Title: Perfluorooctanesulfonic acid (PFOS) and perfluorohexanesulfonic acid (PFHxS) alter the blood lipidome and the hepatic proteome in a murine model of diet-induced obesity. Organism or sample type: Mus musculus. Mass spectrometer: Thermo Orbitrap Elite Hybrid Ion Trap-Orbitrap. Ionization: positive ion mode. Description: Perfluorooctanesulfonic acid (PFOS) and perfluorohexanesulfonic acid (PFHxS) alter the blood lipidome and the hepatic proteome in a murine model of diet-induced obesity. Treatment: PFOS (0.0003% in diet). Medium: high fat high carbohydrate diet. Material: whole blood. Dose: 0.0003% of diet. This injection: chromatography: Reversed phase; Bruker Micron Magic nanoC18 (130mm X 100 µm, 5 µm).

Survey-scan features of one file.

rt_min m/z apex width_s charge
37.27 639.405 1.1e3 34 -
37.27 445.313 1.1e3 30 -
37.27 578.125 1.1e3 51 -
37.29 577.517 4.6e3 222 -
37.29 487.279 2.2e3 111 -
37.29 603.532 2.1e3 250 -
37.29 629.548 2.0e3 160 -
37.29 354.806 1.2e3 47 -
37.29 711.145 1.1e3 94 -
37.29 479.333 1.0e3 31 -
37.29 440.088 1.0e3 12 -
37.29 377.106 1.0e3 23 -
37.34 400.057 3.8e3 78 -
37.34 471.097 3.3e3 162 -
37.34 552.018 1.5e3 106 -
37.34 455.349 1.3e3 198 -
37.34 355.335 1.2e3 34 -
37.34 631.351 1.2e3 13 -
37.34 531.349 1.1e3 30 -
37.34 627.533 9.8e2 28 -
37.36 389.251 3.6e3 13 -
37.36 566.069 2.9e3 88 -
37.36 507.328 2.3e3 47 -
37.36 375.251 1.9e3 71 -
37.36 395.117 1.7e3 103 -
37.36 443.277 1.3e3 25 -
37.36 369.261 1.1e3 9 -
37.41 710.165 1.3e3 63 -
37.49 409.133 2.9e3 49 -
37.49 392.293 1.2e3 26 -
37.49 551.502 1.2e3 23 -
37.51 372.311 1.8e3 54 -
37.51 359.218 1.7e3 76 -
37.56 353.041 5.6e3 14 -
37.56 399.046 1.7e3 14 -
37.56 369.012 1.1e3 7 -
37.65 603.262 1.6e4 11 1
37.65 364.261 1.5e3 145 -
37.65 472.097 1.3e3 70 -
37.72 788.615 1.1e4 195 -
37.72 732.551 5.2e3 179 -
37.72 738.645 3.8e3 167 -
37.72 782.566 3.7e3 139 -
37.72 780.550 2.9e3 134 -
37.72 756.550 2.7e3 143 -
37.72 480.157 2.7e3 36 -
37.72 725.554 1.6e3 188 -
37.72 469.136 1.5e3 157 -
37.72 790.621 1.5e3 120 -
37.72 370.085 1.3e3 70 -
37.72 406.225 1.2e3 57 -
37.72 785.651 1.2e3 113 -
37.72 663.427 1.1e3 19 -
37.72 434.047 1.1e3 32 -
37.72 443.068 1.0e3 45 -
37.77 734.568 1.7e4 179 1
37.77 685.302 1.4e4 13 1
37.77 784.583 6.8e3 207 1
37.77 753.611 6.5e3 178 -
37.77 810.598 3.2e3 169 -
37.77 706.536 3.1e3 176 1
37.77 578.520 2.1e3 107 -
37.77 624.505 1.9e3 228 -
37.77 704.209 1.6e3 163 -
37.77 649.517 1.5e3 174 -
37.77 719.403 1.5e3 19 -
37.77 813.618 1.1e3 120 -
37.77 483.151 1.1e3 33 -
37.77 385.293 1.0e3 71 -
37.77 783.165 9.5e2 33 -
37.81 554.175 1.7e4 70 1
37.81 491.035 3.9e3 168 -
37.81 680.346 2.5e3 13 -
37.81 398.327 1.6e3 40 -
37.81 631.352 1.4e3 56 -
37.81 517.101 1.4e3 141 -
37.81 744.552 1.3e3 114 -
37.81 534.097 1.1e3 46 -
37.81 531.026 1.0e3 43 -
37.81 370.355 9.9e2 51 -
37.86 546.352 8.3e3 155 -
37.86 628.192 7.2e3 156 -
37.86 531.117 5.8e3 128 1
37.86 537.148 2.8e3 72 -
37.86 383.026 2.4e3 41 -
37.86 811.667 1.5e3 142 -
37.86 787.667 1.4e3 174 -
37.86 587.325 1.2e3 24 -
37.86 355.334 1.2e3 18 -
37.86 393.261 1.2e3 28 -
37.91 547.057 4.7e3 168 1
37.91 405.222 2.9e3 112 -
37.91 389.305 2.5e3 33 -
37.91 733.555 2.2e3 176 -
37.91 777.231 2.2e3 130 -
37.91 763.196 1.7e3 163 -
37.91 640.087 1.6e3 83 -
37.91 781.553 1.5e3 166 -
37.91 721.941 1.5e3 62 -
37.91 545.115 1.4e3 192 -
37.91 363.022 1.2e3 91 -
37.91 402.345 1.1e3 59 -
37.93 361.025 1.6e4 158 -
37.93 368.991 2.4e3 70 -
37.93 1187.305 1.8e3 117 -
37.93 621.075 1.6e3 168 -
37.93 367.245 9.7e2 31 -
38.00 703.573 1.1e4 171 1
38.00 430.888 9.0e3 10 -
38.00 786.599 8.6e3 177 -
38.00 545.078 8.0e3 132 1
38.00 432.885 7.4e3 10 -
38.00 420.992 4.2e3 97 1
38.00 452.870 3.8e3 10 -
38.00 369.989 2.1e3 67 -
38.00 703.212 2.0e3 163 -
38.00 515.085 1.7e3 154 -
38.00 814.630 1.6e3 104 -
38.00 503.071 1.5e3 129 -
38.00 459.060 1.5e3 38 -
38.00 699.928 1.5e3 48 -
38.00 683.006 1.4e3 86 -
38.00 538.149 1.1e3 66 -
38.05 457.099 9.1e3 101 1
38.05 764.520 6.6e3 134 1
38.05 457.044 2.5e3 67 -
38.05 812.615 2.2e3 138 -
38.05 592.373 1.9e3 66 -
38.05 594.157 1.9e3 166 -
38.05 808.583 1.7e3 169 -
38.05 493.013 1.7e3 114 -
38.05 1185.306 1.5e3 83 1
38.05 457.117 1.4e3 131 -
38.05 581.084 1.2e3 37 -
38.05 725.162 1.1e3 52 -
38.05 527.330 1.0e3 21 -
38.07 397.078 8.1e3 147 -
38.07 394.162 6.5e3 20 -
38.07 790.536 2.5e3 86 -
38.07 739.648 2.0e3 143 -
38.07 718.536 1.8e3 150 -
38.07 1188.305 1.2e3 72 -
38.07 501.107 1.0e3 107 -
38.07 784.185 1.0e3 9 -
38.07 476.039 1.0e3 57 -
38.07 373.044 1.0e3 34 -
38.12 367.992 1.1e4 67 -
38.12 419.995 5.7e3 130 -
38.12 762.197 3.5e3 139 -
38.12 667.174 2.3e3 72 1
38.12 1260.325 1.5e3 71 -
38.12 652.143 1.3e3 56 -
38.12 599.115 1.2e3 17 -
38.12 363.250 1.2e3 22 -
38.12 672.929 1.2e3 35 -
38.14 563.088 1.3e4 106 -
38.14 639.087 3.0e3 81 -
38.14 565.086 3.0e3 90 -
38.14 549.073 2.5e3 88 -
38.14 399.075 1.7e3 51 -
38.14 507.065 1.4e3 160 -
38.14 581.101 1.2e3 56 -
38.14 786.503 1.1e3 74 -
38.14 1262.324 1.1e3 80 -
38.14 638.126 1.0e3 48 -
38.14 799.180 1.0e3 53 -
38.14 698.058 9.8e2 18 -
38.14 644.912 9.7e2 36 -
38.19 768.152 1.5e3 125 -
38.19 475.072 1.4e3 29 -
38.19 499.145 1.3e3 43 -
38.19 666.925 1.2e3 57 -
38.19 404.944 1.1e3 73 -
38.22 503.148 2.8e3 25 1
38.22 768.477 2.2e3 49 -
38.22 474.076 1.8e3 174 -
38.25 771.339 3.9e3 9 -
38.25 658.913 3.0e3 56 -
38.25 694.441 1.7e3 48 -
38.25 716.955 1.6e3 45 -
38.25 627.533 1.2e3 78 -
38.25 467.159 1.1e3 14 -
38.25 834.218 1.1e3 58 -
38.25 957.546 1.1e3 32 -
38.25 658.381 1.0e3 43 -
38.25 469.099 9.6e2 25 -
38.28 397.042 1.2e4 143 1
38.28 441.104 2.2e3 59 -
38.28 677.394 1.8e3 43 2
38.28 655.882 1.1e3 36 -
38.28 533.042 1.1e3 54 -
38.28 596.136 1.0e3 29 -
38.32 369.086 6.2e3 89 -
38.32 746.966 2.6e3 49 -
38.32 578.125 2.0e3 79 -
38.32 614.887 1.8e3 59 -
38.32 378.119 1.4e3 9 -
38.32 383.063 1.2e3 25 -
38.32 699.909 1.1e3 27 -
38.32 763.602 1.0e3 63 -
